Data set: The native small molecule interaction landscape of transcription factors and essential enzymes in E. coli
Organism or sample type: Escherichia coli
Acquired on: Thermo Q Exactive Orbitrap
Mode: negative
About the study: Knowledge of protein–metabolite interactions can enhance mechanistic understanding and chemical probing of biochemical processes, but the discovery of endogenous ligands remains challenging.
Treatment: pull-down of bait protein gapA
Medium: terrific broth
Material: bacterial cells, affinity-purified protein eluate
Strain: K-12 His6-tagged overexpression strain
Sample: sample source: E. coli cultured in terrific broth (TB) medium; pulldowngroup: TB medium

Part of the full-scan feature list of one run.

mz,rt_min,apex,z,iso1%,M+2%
754.416,1.13,2.6e5,3,101,-
1016.169,1.13,2.6e5,2,70,-
909.033,1.13,2.6e5,-,-,-
1090.136,1.13,2.6e5,2,130,-
877.220,1.13,2.4e5,-,-,-
931.022,1.13,2.4e5,3,111,-
817.398,1.13,2.4e5,-,-,-
733.765,1.13,2.3e5,-,-,-
838.390,1.13,2.3e5,-,-,-
536.842,1.13,2.3e5,-,-,-
336.911,1.13,2.2e5,-,-,-
1001.664,1.13,2.2e5,3,119,-
1085.633,1.13,2.2e5,-,-,-
800.763,1.13,2.2e5,-,-,-
389.876,1.13,2.1e5,-,-,-
992.687,1.13,2.1e5,-,-,-
470.871,1.13,2.1e5,-,-,-
832.739,1.13,2.1e5,-,-,-
808.722,1.13,2.1e5,-,-,-
874.045,1.13,2.1e5,-,-,-
966.343,1.13,2.1e5,3,110,-
944.353,1.13,2.0e5,-,-,-
918.029,1.13,1.9e5,-,-,-
886.723,1.13,1.7e5,-,-,-
302.931,1.13,1.6e5,-,-,-
857.375,1.13,1.6e5,-,-,-
400.867,1.15,2.4e7,1,5,1
334.896,1.15,2.0e7,1,4,2
268.924,1.15,1.1e7,1,2,2
612.796,1.15,1.1e7,1,13,-
440.860,1.15,8.7e6,1,5,2
367.881,1.15,7.8e6,1,5,-
294.903,1.15,7.1e6,1,3,-
546.824,1.15,6.3e6,1,7,3
506.831,1.15,6.1e6,1,7,-
347.885,1.15,5.7e6,1,4,-
685.774,1.15,3.7e6,1,13,-
652.788,1.15,3.6e6,1,14,30
632.792,1.15,3.4e6,1,12,-
559.813,1.15,2.9e6,1,29,-
